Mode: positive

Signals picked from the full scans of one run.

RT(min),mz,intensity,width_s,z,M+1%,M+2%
17.94,112.958,1.1e2,12,-,-,-
17.94,111.972,5.4e1,14,-,-,-
17.94,139.965,5.4e1,6,-,-,-
17.96,113.963,4.2e2,16,-,-,-
17.96,453.785,9.6e1,10,-,-,-
17.96,149.956,4.3e1,13,-,-,-
17.96,185.986,3.8e1,12,-,-,-
17.96,204.970,2.6e1,12,-,-,-
17.97,303.882,1.5e2,10,-,-,-
17.97,114.971,1.2e2,15,-,-,-
17.97,145.932,1.1e2,23,-,-,-
17.97,159.968,8.0e1,14,-,-,-
17.97,408.788,7.8e1,15,-,-,-
17.97,142.965,6.6e1,17,-,-,-
17.97,494.815,3.1e1,16,-,-,-
17.99,130.968,1.3e2,11,-,-,-
17.99,117.937,8.5e1,15,-,-,-
17.99,156.970,6.1e1,15,-,-,-
17.99,275.884,5.4e1,10,-,-,-
17.99,449.771,3.1e1,21,-,-,-
17.99,636.604,2.1e1,8,-,-,-
17.99,477.697,2.1e1,10,-,-,-
17.99,187.929,2.0e1,6,-,-,-
17.99,710.537,2.0e1,10,-,-,-
18.01,128.953,1.3e2,19,-,-,-
18.01,301.859,7.8e1,8,-,-,-
18.01,287.886,7.5e1,10,-,-,-
18.01,155.002,3.1e1,10,-,-,-
18.01,638.602,3.0e1,12,-,-,-
18.01,706.563,2.7e1,8,-,-,-
18.01,133.975,2.4e1,17,-,-,-
18.01,639.603,2.4e1,6,-,-,-
18.02,298.858,6.9e1,17,-,-,-
18.02,480.696,4.5e1,11,-,-,-
18.02,440.766,2.7e1,9,-,-,-
18.02,291.824,2.5e1,14,-,-,-
18.04,302.856,8.0e1,9,-,-,-
18.04,257.853,5.8e1,7,-,-,-
18.04,439.767,3.5e1,11,-,-,-
18.04,253.857,3.2e1,22,-,-,-
18.04,474.683,2.4e1,8,-,-,-
18.06,306.870,6.4e1,14,-,-,-
18.06,285.832,2.7e1,11,-,-,-
18.06,448.774,2.2e1,6,-,-,-
18.06,546.642,2.0e1,10,-,-,-
18.08,441.766,3.4e1,9,-,-,-
18.08,401.749,2.7e1,8,-,-,-
18.08,444.763,2.7e1,15,-,-,-
18.09,443.768,4.1e1,10,-,-,-
18.09,255.858,3.1e1,8,-,-,-
18.09,289.831,3.0e1,6,-,-,-
18.11,445.767,3.2e1,22,-,-,-
18.11,400.760,2.3e1,7,-,-,-
18.14,301.854,5.3e1,7,-,-,-
18.14,255.853,2.1e1,9,-,-,-
18.18,187.961,3.2e1,9,-,-,-
18.21,439.760,2.1e1,8,-,-,-
18.23,142.962,3.2e1,13,-,-,-
18.26,182.969,4.6e1,6,-,-,-
18.26,447.770,2.5e1,7,-,-,-
18.28,303.881,4.4e1,7,-,-,-
18.31,154.968,4.2e1,37,-,-,-
18.36,302.851,2.7e1,15,-,-,-
18.53,304.858,2.2e1,9,-,-,-
18.69,145.930,5.3e1,6,-,-,-
18.69,113.966,2.1e1,22,-,-,-
18.72,142.993,2.8e1,11,-,-,-
18.74,184.985,9.4e1,65,-,-,-
18.74,114.964,3.6e1,23,-,-,-
18.86,154.972,2.7e1,19,-,-,-
18.87,297.084,2.3e1,14,-,-,-
18.93,115.967,2.0e1,9,-,-,-
19.04,182.965,2.9e1,19,-,-,-
19.16,297.081,2.3e1,14,-,-,-
19.18,186.957,6.6e1,16,-,-,-
19.18,145.927,4.5e1,10,-,-,-
19.20,140.953,2.2e1,10,-,-,-
19.23,158.961,5.6e1,9,-,-,-
19.32,145.930,4.3e1,14,-,-,-
19.35,142.994,2.6e1,10,-,-,-
